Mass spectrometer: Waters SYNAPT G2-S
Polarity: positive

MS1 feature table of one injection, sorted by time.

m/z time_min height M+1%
249.939 14.54 1.8e2 -
262.858 14.57 1.2e3 -
169.978 14.57 9.4e2 -
242.888 14.57 4.2e2 -
105.935 14.57 3.6e2 -
265.903 14.57 2.4e2 -
169.955 14.57 1.8e2 -
380.792 14.59 1.6e2 -
303.883 14.60 2.0e3 -
402.806 14.60 3.0e2 -
233.915 14.60 2.4e2 -
140.996 14.60 2.3e2 -
451.787 14.60 2.0e2 -
201.865 14.60 1.9e2 -
349.183 14.60 1.6e2 -
453.785 14.62 9.3e2 -
265.131 14.62 6.0e2 -
223.919 14.62 3.2e2 -
492.002 14.62 2.5e2 -
196.410 14.62 2.4e2 -
261.907 14.62 2.1e2 -
238.938 14.62 2.0e2 -
215.000 14.62 1.4e2 -
235.169 14.64 1.8e2 -
334.788 14.64 1.5e2 -
319.047 14.64 1.5e2 -
161.132 14.64 1.4e2 -
227.175 14.65 2.1e3 -
132.957 14.65 2.4e2 -
187.406 14.65 2.2e2 -
464.007 14.65 2.0e2 -
254.867 14.65 1.7e2 -
161.870 14.65 1.4e2 -
379.787 14.67 2.1e2 -
269.915 14.67 1.8e2 -
229.893 14.67 1.7e2 -
210.942 14.69 5.9e2 -
407.790 14.69 2.3e2 -
335.864 14.69 1.9e2 -
335.858 14.69 1.8e2 -
251.914 14.69 1.7e2 -
149.961 14.72 2.2e2 -
277.895 14.72 2.1e2 -
227.956 14.72 2.1e2 -
412.763 14.73 3.4e2 -
227.951 14.73 2.1e2 -
299.890 14.73 1.9e2 -
267.940 14.73 1.7e2 -
196.001 14.75 1.8e2 -
187.003 14.75 1.5e2 -
191.954 14.75 1.4e2 -
168.917 14.75 1.4e2 -
166.944 14.75 1.2e2 -
197.892 14.77 1.8e2 -
192.947 14.78 5.5e2 -
390.821 14.78 1.9e2 -
143.882 14.78 1.7e2 -
248.881 14.78 1.4e2 -
240.393 14.80 1.4e2 -
263.904 14.80 1.1e2 -
228.180 14.82 2.5e2 -
208.882 14.86 1.5e2 -
215.865 14.90 1.8e2 -
150.965 14.90 1.7e2 -
